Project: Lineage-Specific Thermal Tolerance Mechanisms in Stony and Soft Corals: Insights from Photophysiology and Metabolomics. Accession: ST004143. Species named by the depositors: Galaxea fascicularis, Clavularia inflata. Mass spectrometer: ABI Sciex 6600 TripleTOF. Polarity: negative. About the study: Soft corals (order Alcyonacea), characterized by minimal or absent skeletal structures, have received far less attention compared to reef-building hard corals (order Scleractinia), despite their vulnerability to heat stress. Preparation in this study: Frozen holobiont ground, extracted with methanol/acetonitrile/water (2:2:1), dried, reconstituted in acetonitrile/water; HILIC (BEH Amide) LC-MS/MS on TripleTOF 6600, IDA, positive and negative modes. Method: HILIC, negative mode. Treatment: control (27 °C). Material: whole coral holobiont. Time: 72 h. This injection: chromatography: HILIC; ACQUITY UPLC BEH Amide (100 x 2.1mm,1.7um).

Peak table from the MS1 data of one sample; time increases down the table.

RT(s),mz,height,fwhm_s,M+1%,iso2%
267,305.0177,9.9e3,5,12,-
267,187.0721,6.0e3,5,-,-
267,399.2230,5.4e3,4,-,-
267,227.1391,4.8e3,11,11,-
267,501.2659,4.3e3,6,36,-
267,403.2185,3.8e3,5,12,-
267,119.0346,3.2e3,8,-,-
267,389.1824,2.9e3,5,-,-
267,617.2757,2.5e3,4,-,-
267,467.2600,2.3e3,4,-,-
268,161.0452,3.1e4,4,6,-
268,288.0760,2.1e4,8,14,-
268,272.0988,2.0e4,8,22,14
268,231.0984,1.7e4,4,11,4
268,226.0829,9.4e3,5,16,-
268,515.2815,6.3e3,4,17,-
268,474.2545,4.7e3,6,-,-
268,514.2498,4.7e3,5,-,-
268,573.3207,4.7e3,4,23,-
268,310.1761,4.6e3,3,-,-
268,328.1873,4.6e3,8,-,-
268,373.2079,4.5e3,4,12,-
268,298.1767,4.1e3,4,16,-
268,561.2699,3.7e3,4,-,-
268,146.0456,3.7e3,4,-,-
268,515.1600,3.6e3,6,18,-
268,378.9866,3.2e3,3,-,-
268,318.1657,3.0e3,4,-,-
268,455.1379,2.9e3,6,23,-
268,163.0606,2.8e3,6,-,-
268,1016.5615,2.8e3,3,46,-
268,246.0437,2.5e3,13,-,-
268,470.2599,2.4e3,4,-,-
268,485.2730,2.3e3,9,-,-
268,159.0146,9.4e3,61,-,-
268,173.0124,9.2e3,21,-,-
268,462.2014,9.2e3,3,23,-
268,430.0872,6.9e3,6,25,17
268,626.3493,6.1e3,4,33,-
268,222.0986,5.8e3,3,-,-
268,157.0351,5.3e3,26,-,-
268,451.2652,5.2e3,4,23,-
268,446.0638,4.7e3,6,-,-
268,212.0837,2.9e3,6,-,-
268,316.1334,2.6e3,4,-,-
269,343.0367,2.6e4,16,38,37
269,301.0261,1.3e4,18,-,-
269,220.9957,1.0e4,24,-,-
269,256.0588,5.4e3,4,21,-
269,501.0247,5.3e3,12,45,42
269,303.0244,4.6e3,16,25,-
269,244.1294,3.8e3,3,-,-
269,246.0657,3.8e3,8,-,-
269,283.0783,2.8e3,3,-,-
269,441.0159,2.4e3,14,37,-
270,332.9813,9.8e3,20,-,-
270,236.9922,8.6e3,27,-,-
270,517.0021,8.5e3,13,31,23
270,532.9796,4.4e3,11,15,-
270,258.0629,3.7e3,5,-,-
270,483.2556,3.2e3,5,-,-
270,413.2026,2.8e3,7,-,-
270,156.9818,2.7e3,30,-,-
270,484.2737,2.5e3,9,-,-
270,459.1898,2.3e3,5,-,-
270,317.0036,1.5e4,18,22,27
270,299.0052,3.5e3,23,-,-
270,315.0385,2.6e3,8,-,-
270,258.1458,2.5e3,4,-,-
271,219.0052,9.9e3,23,-,-
271,814.3019,4.5e3,4,44,-
271,814.4669,3.9e3,3,45,-
271,474.9922,3.2e3,14,27,-
271,378.9895,3.2e3,13,-,-
271,711.3263,2.8e3,4,58,-
271,344.0734,2.7e3,4,-,-
271,596.3750,2.4e3,4,-,-
272,182.0318,9.7e3,5,8,-
272,139.0259,6.5e3,5,-,-
272,441.1179,5.1e3,4,20,-
272,302.0277,4.7e3,17,-,-
272,459.0138,3.0e3,14,38,-
272,346.0350,2.5e3,22,32,-
272,659.3722,2.4e3,4,-,-
272,187.1087,1.8e4,4,9,67
272,365.1221,1.2e4,4,30,16
272,381.0976,9.7e3,4,15,-
272,265.1191,6.6e3,4,-,-
272,523.1092,3.5e3,4,34,-
272,207.1139,2.9e3,5,-,-
273,309.1129,1.2e4,3,13,4
273,686.9572,7.9e3,3,73,-
273,663.3711,2.4e3,3,37,-
273,61.9889,2.7e4,44,-,-
273,405.1772,5.5e3,4,27,-
273,400.2193,3.0e3,6,16,-
274,815.4287,9.4e3,3,44,11
274,875.4487,8.2e3,3,49,-
274,290.9709,3.2e3,19,-,-
274,449.2523,3.2e3,3,-,-
275,274.9932,4.7e3,23,21,25
276,174.9926,2.6e4,40,-,-
276,258.1458,2.8e3,4,-,-
277,691.3323,1.5e4,4,38,-
278,141.0166,5.5e3,40,-,-
279,148.0434,6.8e3,14,-,-
279,259.0139,6.7e3,12,-,-
279,306.0324,4.7e3,11,12,-
279,290.0551,4.4e3,10,28,21
279,530.2831,3.3e3,3,-,-
280,628.3670,3.4e3,3,-,-
280,287.1723,3.1e3,4,-,-
280,432.1902,2.4e3,4,-,-
281,787.3961,9.7e3,3,40,9
281,270.0980,7.0e3,4,-,-
281,847.4161,6.9e3,3,37,-
281,942.4226,2.6e3,3,-,-
281,394.0004,2.3e3,4,-,-
281,331.0240,6.3e3,3,-,-
281,359.1926,6.3e3,7,18,-
281,309.0422,6.1e3,3,-,-
281,236.0081,6.0e3,4,-,-
281,251.9860,5.3e3,4,-,-
281,312.0065,3.1e3,5,-,-
281,238.9935,2.9e3,3,-,-
281,514.2179,2.8e3,3,-,-
281,237.9974,2.8e3,4,-,-
281,494.1173,2.5e3,3,-,-
282,499.2866,6.4e3,5,33,-
282,956.5044,3.7e3,3,47,-
282,619.3557,2.9e3,5,35,-
282,749.3862,2.4e3,4,-,-
283,342.0747,8.9e3,7,11,18
283,176.0015,7.2e3,4,-,-
283,300.0658,6.8e3,4,-,-
283,327.1225,5.5e3,3,-,-
283,250.0384,5.2e3,6,-,-
283,610.0592,3.1e3,3,28,-
283,79.9574,3.0e3,5,-,-
283,703.3426,2.4e3,5,37,-
283,124.0074,1.5e4,5,-,-
283,172.0977,8.2e3,5,7,-
283,329.1824,5.1e3,6,12,-
283,268.0486,3.5e3,5,-,-
283,389.2024,3.4e3,8,16,-
283,314.1094,3.4e3,5,25,21
283,330.0868,2.3e3,5,-,-
285,128.0355,2.9e4,4,7,-
285,189.0404,1.8e4,3,8,-
285,308.0984,5.9e3,4,15,-
285,146.0457,2.8e3,4,-,-
285,243.0610,2.3e3,5,-,-
285,155.0459,5.3e3,5,-,-
285,242.0514,4.2e3,12,-,-
285,335.1352,3.8e3,4,-,-
285,622.2850,2.8e3,4,37,-
286,173.0563,6.7e3,5,-,-
286,863.2469,3.8e3,5,63,29
286,372.0860,3.6e3,4,23,-
286,158.0453,1.1e4,4,6,-
286,1185.6613,6.1e3,3,67,25
286,986.5149,3.2e3,3,54,-
286,616.3250,3.1e3,5,34,-
287,663.2786,2.2e4,3,38,10
287,531.2411,2.1e4,3,26,-
287,366.1084,1.9e4,8,-,-
287,369.1180,9.7e3,7,13,-
287,283.0292,8.5e3,16,19,15
287,568.3087,7.0e3,5,30,15
287,407.1450,5.7e3,3,21,-
287,300.0936,4.0e3,5,22,-
287,427.1231,2.9e3,5,-,-
287,488.2351,2.9e3,3,-,-
288,218.1033,2.3e4,5,13,-
288,515.2810,1.7e4,4,31,5
288,147.0294,2.4e3,4,-,-
288,489.2122,1.6e4,4,22,8
288,415.2190,4.2e3,7,-,-
288,387.1325,3.4e3,4,-,-
288,457.2499,2.4e3,5,-,-
289,295.0601,2.1e4,4,15,5
289,237.0885,5.8e3,7,11,-
289,614.3496,5.0e3,4,31,-
289,697.2977,4.8e3,4,39,-
290,181.0707,2.5e3,11,-,-
290,210.0880,6.4e3,3,-,-
290,216.0333,3.7e3,10,-,-
290,337.0771,2.7e3,4,-,-
290,392.1807,2.3e3,5,35,-
291,487.2507,4.8e3,4,26,-
291,670.4235,4.5e3,4,25,-
291,726.3819,3.6e3,3,-,-
292,416.2145,6.7e3,10,24,-
292,274.0600,3.9e3,7,21,-
292,725.3807,3.5e3,3,-,-
292,116.0715,2.6e4,8,6,-
292,179.0560,1.9e4,14,-,-
292,265.1474,1.6e4,42,14,-
292,253.0930,6.1e3,6,12,-
292,258.0828,4.8e3,7,24,16
